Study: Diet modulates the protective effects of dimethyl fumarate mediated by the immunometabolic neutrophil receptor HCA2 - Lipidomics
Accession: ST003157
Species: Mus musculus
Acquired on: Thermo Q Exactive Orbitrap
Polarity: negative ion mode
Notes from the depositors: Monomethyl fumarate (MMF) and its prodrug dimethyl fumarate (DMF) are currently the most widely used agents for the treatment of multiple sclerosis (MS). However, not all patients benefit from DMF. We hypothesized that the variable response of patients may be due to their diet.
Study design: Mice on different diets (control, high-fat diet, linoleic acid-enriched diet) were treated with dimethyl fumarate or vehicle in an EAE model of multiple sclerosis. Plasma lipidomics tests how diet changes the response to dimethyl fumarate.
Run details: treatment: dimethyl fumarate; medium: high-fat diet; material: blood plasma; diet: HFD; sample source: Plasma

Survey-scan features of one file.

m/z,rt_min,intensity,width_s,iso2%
1046.526,12.94,2.8e5,16,-
2498.850,12.94,2.5e5,16,-
2430.863,12.94,2.4e5,13,-
2566.842,12.94,2.3e5,13,-
2634.816,12.94,1.5e5,16,-
899.689,12.94,1.5e5,13,-
2680.768,12.94,1.4e5,16,-
1838.201,12.94,1.2e5,16,-
840.574,12.94,1.1e5,19,-
1098.542,12.94,1.0e5,21,-
1796.215,12.94,1.0e5,19,-
2455.920,12.94,9.5e4,13,-
1048.526,12.94,9.3e4,19,-
986.577,12.94,6.3e4,32,-
1847.229,13.00,5.2e5,19,65
1734.310,13.00,2.8e5,13,70
890.569,13.00,2.7e5,25,48
845.637,13.00,2.1e5,16,-
937.663,13.00,2.0e5,19,-
1802.299,13.00,1.9e5,16,-
1983.205,13.00,1.9e5,19,67
2703.819,13.00,1.6e5,16,-
886.600,13.00,1.4e5,13,-
2771.796,13.00,1.1e5,13,-
1030.555,13.00,1.0e5,25,-
1012.610,13.00,9.0e4,21,-
2839.782,13.00,7.8e4,16,-
1131.605,13.00,7.6e4,13,-
1883.134,13.00,7.4e4,16,-
1127.611,13.05,5.5e5,19,22
1892.160,13.05,4.0e5,22,54
1915.217,13.05,3.0e5,19,68
958.557,13.05,2.5e5,27,47
1960.148,13.05,2.4e5,21,55
982.602,13.05,2.4e5,31,-
1026.545,13.05,2.3e5,27,41
1118.577,13.05,2.2e5,32,-
1050.589,13.05,2.0e5,35,-
913.621,13.05,1.7e5,21,-
2051.190,13.05,1.4e5,12,64
981.607,13.05,1.3e5,21,-
786.603,13.05,1.2e5,21,-
872.649,13.05,1.2e5,28,-
2028.133,13.05,1.2e5,21,83
1906.179,13.05,1.1e5,29,-
1141.629,13.05,1.1e5,18,-
1005.653,13.05,1.1e5,19,-
1049.593,13.05,1.0e5,12,-
2096.120,13.05,9.2e4,12,-
1073.636,13.05,8.1e4,14,-
1166.528,13.05,7.4e4,21,-
2043.152,13.05,7.3e4,12,-
1008.625,13.05,5.7e4,28,-
908.641,13.10,7.8e5,21,17
1172.546,13.10,6.2e5,18,21
1240.533,13.10,4.0e5,18,-
982.692,13.10,3.0e5,11,-
1195.600,13.10,2.8e5,21,-
1308.520,13.10,2.8e5,18,-
764.527,13.10,2.2e5,11,-
1263.586,13.10,1.8e5,14,-
1094.529,13.10,1.6e5,24,38
1376.508,13.10,1.5e5,11,-
1186.565,13.10,1.5e5,29,-
976.629,13.10,1.4e5,18,-
1053.560,13.10,1.3e5,32,-
1254.552,13.10,1.1e5,28,-
985.573,13.10,1.0e5,34,-
1331.573,13.10,8.0e4,19,-
922.584,13.10,7.8e4,44,-
1080.600,13.10,7.6e4,18,-
1044.619,13.10,7.6e4,19,-
826.645,13.15,7.9e5,15,15
780.638,13.15,4.9e5,15,-
1162.515,13.15,1.1e5,18,-
1444.497,13.15,8.3e4,24,-
1076.610,13.15,6.3e4,21,-
1322.544,13.15,6.3e4,28,-
966.572,13.15,6.1e4,69,-
1144.599,13.15,5.8e4,26,-
1257.521,13.15,5.1e4,32,-
1580.473,13.15,4.4e4,28,-
860.584,13.19,6.9e5,19,-
1211.803,13.19,2.8e5,12,-
1548.879,13.19,2.2e5,16,74
1165.796,13.19,1.7e5,12,-
718.541,13.19,1.6e5,16,-
709.554,13.19,1.5e5,12,-
928.572,13.19,1.1e5,16,-
1647.238,13.19,8.9e4,16,-
1782.213,13.19,7.6e4,13,-
1715.226,13.19,7.4e4,16,-
1616.866,13.19,7.3e4,21,-
1850.198,13.19,6.6e4,13,-
1618.875,13.19,5.6e4,12,-
796.550,13.24,7.2e5,13,11
994.602,13.24,5.6e5,21,18
798.605,13.24,4.7e5,19,-
864.537,13.24,3.2e5,13,-
932.525,13.24,2.6e5,13,-
1000.512,13.24,1.7e5,13,-
856.609,13.24,1.6e5,34,-
1068.501,13.24,1.0e5,16,-
1753.230,13.24,8.7e4,13,-
790.543,13.24,7.7e4,13,-
1890.210,13.24,6.7e4,13,-
1821.216,13.24,6.7e4,16,-
1070.593,13.24,6.6e4,16,-
1136.487,13.24,6.3e4,13,-
1204.476,13.24,5.4e4,13,-
844.551,13.30,7.9e5,16,12
1033.611,13.30,6.9e5,18,16
1101.598,13.30,4.5e5,20,15
950.614,13.30,4.3e5,18,21
1062.591,13.30,4.0e5,38,20
912.539,13.30,3.9e5,16,-
790.601,13.30,3.3e5,16,35
1169.586,13.30,3.2e5,18,17
980.526,13.30,2.9e5,13,-
1018.602,13.30,2.4e5,18,22
1237.572,13.30,2.1e5,20,-
1048.514,13.30,2.0e5,13,-
1086.589,13.30,1.5e5,20,-
844.657,13.30,1.5e5,13,-
934.619,13.30,1.5e5,18,-
1116.502,13.30,1.5e5,13,-
1131.580,13.30,1.5e5,40,-
819.620,13.30,1.5e5,18,-
822.612,13.30,1.2e5,16,-
1154.577,13.30,1.1e5,20,-
869.615,13.30,1.1e5,13,-
887.606,13.30,9.8e4,18,-
1091.570,13.30,9.5e4,16,-
1002.607,13.30,9.5e4,20,-
843.666,13.30,8.4e4,13,-
1373.547,13.30,8.2e4,18,-
767.610,13.30,8.0e4,13,-
1023.583,13.30,8.0e4,18,61
1222.565,13.30,7.8e4,18,-
1047.627,13.30,7.8e4,16,-
771.578,13.30,7.7e4,18,-
1184.491,13.30,7.7e4,13,-
955.593,13.30,7.5e4,16,-
1115.616,13.30,7.3e4,16,-
1206.569,13.30,6.5e4,10,-
979.643,13.30,6.5e4,16,-
916.583,13.30,6.1e4,18,-
1052.554,13.30,6.1e4,41,-
1120.543,13.30,5.9e4,16,-
1441.538,13.30,5.9e4,20,-
1138.583,13.30,5.4e4,18,-
1958.197,13.30,4.9e4,16,-
1290.552,13.30,4.7e4,18,-
873.676,13.30,4.4e4,13,-
812.547,13.36,1.7e5,18,-
1305.561,13.36,1.5e5,18,-
948.523,13.36,9.0e4,12,-
881.681,13.36,6.9e4,15,-
1016.510,13.36,5.0e4,12,-
1227.547,13.36,4.3e4,13,-
786.649,13.36,3.7e4,12,-
824.622,13.41,1.3e5,20,-
880.537,13.41,9.2e4,12,-
688.593,13.41,5.1e4,10,-
1468.896,13.46,8.0e5,16,38
838.601,13.46,5.8e5,16,-
1456.895,13.46,5.2e5,12,38
868.649,13.46,2.9e5,24,-
722.517,13.46,2.0e5,12,-
1381.864,13.46,1.6e5,14,31
1536.882,13.46,1.4e5,12,-
940.685,13.46,1.2e5,12,-
906.589,13.46,1.2e5,14,-
1524.882,13.46,1.1e5,12,-
934.662,13.46,1.1e5,19,-
974.578,13.46,7.2e4,12,-
1042.565,13.46,6.0e4,12,-
910.618,13.46,4.3e4,13,-
850.565,13.46,4.0e4,57,-
1526.885,13.46,3.5e4,9,-
842.633,13.49,6.8e5,14,29
920.650,13.49,4.6e5,12,20
869.652,13.49,4.4e5,16,12
1494.912,13.49,2.8e5,13,40
896.688,13.49,1.7e5,9,-
988.637,13.49,1.1e5,12,-
790.580,13.49,9.6e4,9,-
1449.852,13.49,8.7e4,12,-
1100.840,13.49,5.7e4,12,-
866.677,13.49,4.4e4,9,-
1563.903,13.49,4.2e4,12,-
1004.625,13.49,4.1e4,18,-
936.639,13.49,3.9e4,22,-
786.571,13.53,1.4e5,17,-
529.465,13.53,1.2e5,12,-
894.666,13.53,1.0e5,20,-
612.561,13.53,6.8e4,12,-
916.652,13.57,6.1e4,17,-
792.865,13.57,6.0e4,22,-
748.533,13.57,5.3e4,28,-
566.555,13.57,4.5e4,10,-
966.700,13.57,3.7e4,10,-
714.848,13.57,3.6e4,17,-
1538.505,13.57,3.5e4,15,-
1130.577,13.63,2.4e5,43,-
764.565,13.63,2.3e5,12,19
1198.565,13.63,1.7e5,40,-
1266.552,13.63,1.3e5,38,-
1334.539,13.63,8.7e4,35,-
1034.742,13.63,7.4e4,12,-
1402.527,13.63,6.4e4,18,-
1132.588,13.63,5.0e4,50,-
646.860,13.63,4.8e4,20,-
832.550,13.63,4.6e4,8,-
1188.529,13.63,4.5e4,35,-
510.884,13.63,4.0e4,22,-
1256.519,13.63,3.5e4,18,-
988.736,13.63,3.5e4,8,-
862.601,13.66,5.4e5,20,-
609.561,13.66,4.1e5,13,10
563.555,13.66,2.2e5,15,-
626.551,13.66,1.3e5,15,-
930.589,13.66,1.2e5,17,18
599.532,13.66,9.3e4,13,38
998.577,13.66,7.1e4,18,-
1066.566,13.66,5.6e4,12,-
1470.515,13.66,5.2e4,22,-
1134.553,13.66,4.0e4,18,-
915.559,13.70,1.2e5,11,-
794.575,13.70,1.0e5,16,-
896.642,13.70,9.4e4,21,-
805.649,13.70,7.2e4,18,-
1254.492,13.70,5.4e4,9,-
1119.523,13.70,4.9e4,29,-
888.629,13.70,4.5e4,11,-
943.677,13.74,1.4e5,17,-
1011.666,13.74,7.6e4,17,-
815.668,13.74,6.1e4,12,-
1079.653,13.74,5.5e4,21,-
1147.640,13.74,3.6e4,9,-
875.690,13.78,6.4e5,15,17
890.633,13.78,3.3e5,19,33
904.573,13.78,3.0e5,15,-
1251.589,13.78,1.5e5,21,20
972.561,13.78,1.5e5,15,-
498.786,13.78,1.4e5,18,-
1040.549,13.78,1.2e5,15,-
352.855,13.78,8.5e4,18,-
1387.566,13.78,7.0e4,23,-
1108.537,13.78,6.7e4,13,-
1355.846,13.78,6.6e4,12,-
514.802,13.78,6.2e4,16,-
958.622,13.78,6.1e4,19,-
1176.523,13.78,4.5e4,13,-
894.552,13.78,3.7e4,76,-
783.642,13.82,8.2e5,17,12
979.639,13.82,6.5e5,17,19
1047.627,13.82,4.7e5,18,18
1115.615,13.82,3.3e5,18,20
816.617,13.82,3.0e5,13,29
754.579,13.82,2.6e5,12,-
1183.602,13.82,2.2e5,21,18
870.673,13.82,2.0e5,10,-
894.628,13.82,1.8e5,13,-
1074.823,13.82,1.1e5,10,-
1319.578,13.82,1.1e5,23,-
1510.903,13.82,1.0e5,15,-
1646.979,13.82,9.6e4,15,53
1618.886,13.82,9.5e4,14,-
1468.742,13.82,9.1e4,12,-
2268.550,13.82,7.8e4,10,-
1156.278,13.82,6.8e4,10,-
1526.847,13.82,6.5e4,12,-
762.568,13.82,6.1e4,17,-
1326.750,13.82,6.1e4,10,-
1621.857,13.82,5.8e4,12,-
1224.768,13.82,5.3e4,10,-
1686.878,13.82,5.3e4,13,-
1394.736,13.82,5.1e4,10,-
822.567,13.82,4.8e4,14,-
2336.539,13.82,4.8e4,10,-
1387.873,13.82,4.6e4,12,-
1062.893,13.82,4.2e4,13,-
1876.821,13.82,3.8e4,13,-
1672.858,13.87,4.7e5,14,40
1469.396,13.87,3.3e5,10,-
1503.390,13.87,2.4e5,10,-
1537.383,13.87,2.4e5,10,-
1008.722,13.87,2.3e5,16,25
1740.845,13.87,1.8e5,14,47
926.918,13.87,1.3e5,12,-
905.672,13.87,1.3e5,10,-
1570.876,13.87,1.3e5,10,-
1605.372,13.87,1.2e5,12,-
892.924,13.87,1.2e5,14,-
1550.896,13.87,1.2e5,14,43
512.801,13.87,1.2e5,18,-
1673.360,13.87,1.0e5,12,-
962.720,13.87,9.6e4,12,-
1808.832,13.87,9.1e4,13,-
932.709,13.87,8.9e4,10,-
1594.839,13.87,7.6e4,12,63
1638.861,13.87,7.0e4,10,-
1129.629,13.87,6.9e4,21,-
1662.829,13.87,6.1e4,12,67
970.618,13.87,5.6e4,16,-
1258.258,13.87,5.6e4,10,-
1707.350,13.87,5.3e4,10,-
367.225,13.87,5.3e4,12,-
1292.250,13.87,5.0e4,10,-
526.817,13.87,4.7e4,16,-
367.476,13.87,4.5e4,12,-
858.930,13.87,4.3e4,10,-
902.628,13.87,4.2e4,13,-
1730.810,13.87,4.0e4,10,-
1554.873,13.87,3.5e4,10,-
857.679,13.91,4.7e5,30,15
878.653,13.91,2.4e5,12,47
956.670,13.91,2.0e5,12,-
610.581,13.91,1.8e5,12,-
925.668,13.91,1.3e5,28,-
656.587,13.91,1.2e5,12,-
960.912,13.91,1.1e5,12,-
1061.642,13.91,8.4e4,21,-
993.655,13.91,8.2e4,35,-
994.905,13.91,7.5e4,13,-
1076.710,13.91,6.4e4,16,-
1024.660,13.91,6.2e4,10,-
1197.619,13.91,5.9e4,28,-
735.504,13.91,5.7e4,83,-
698.517,13.91,5.3e4,8,-
1333.594,13.91,4.3e4,18,-
798.658,13.91,3.5e4,23,-
1452.900,13.95,1.6e5,11,41
1219.810,13.95,8.6e4,13,-
695.550,13.95,7.4e4,13,-
1028.902,13.95,4.7e4,13,-
714.608,13.95,4.2e4,8,-
578.554,13.95,3.8e4,8,-
856.572,13.98,4.5e4,10,-
849.675,14.01,5.1e5,15,16
1500.921,14.01,4.7e5,13,43
846.567,14.01,4.2e5,12,14
828.597,14.01,3.8e5,12,-
788.585,14.01,3.0e5,18,21
982.543,14.01,1.9e5,15,22
1050.531,14.01,1.3e5,15,-
917.662,14.01,1.1e5,15,-
1118.518,14.01,9.0e4,32,-
790.544,14.01,8.2e4,12,-
985.650,14.01,8.0e4,15,29
789.651,14.01,6.9e4,15,-
1053.639,14.01,5.5e4,13,-
740.564,14.01,4.7e4,11,-
964.572,14.01,4.4e4,13,-
1121.626,14.01,3.8e4,10,-
1254.491,14.01,3.7e4,10,-
941.664,14.01,3.6e4,13,-
820.612,14.05,2.6e5,20,16
914.555,14.05,2.1e5,15,-
873.676,14.05,1.6e5,17,-
918.664,14.05,1.5e5,25,-
896.584,14.05,9.6e4,12,-
1186.506,14.05,7.1e4,15,-
1568.908,14.05,7.1e4,13,-
1032.560,14.05,4.1e4,8,-
665.506,14.05,4.0e4,79,-
868.648,14.08,5.6e5,25,12
862.668,14.08,4.4e5,12,14
766.579,14.08,2.7e5,13,13
864.616,14.08,1.8e5,17,-
1265.815,14.08,1.5e5,12,28
930.656,14.08,1.4e5,12,-
852.636,14.08,1.3e5,12,67
936.635,14.08,1.0e5,22,-
1004.624,14.08,6.9e4,23,-
834.567,14.08,5.9e4,12,-
752.564,14.08,5.8e4,13,-
808.626,14.08,5.3e4,28,-
998.646,14.08,5.2e4,9,-
668.520,14.08,5.1e4,79,-
932.605,14.08,4.0e4,20,-
1079.572,14.08,3.7e4,20,-
1171.604,14.08,3.7e4,16,-
1106.586,14.08,3.5e4,54,-
757.626,14.12,4.1e5,20,14
953.625,14.12,3.4e5,18,17
1021.612,14.12,2.5e5,18,17
1089.600,14.12,1.9e5,20,17
1157.588,14.12,1.5e5,18,18
1225.576,14.12,1.0e5,20,-
1293.564,14.12,7.9e4,20,-
662.613,14.12,6.9e4,14,-
1361.552,14.12,5.4e4,16,-
708.618,14.12,4.9e4,16,-
885.638,14.16,5.7e5,20,15
1178.784,14.16,4.7e4,12,-
1011.584,14.16,4.2e4,18,-
1429.542,14.16,4.1e4,16,-
846.627,14.20,8.3e5,21,14
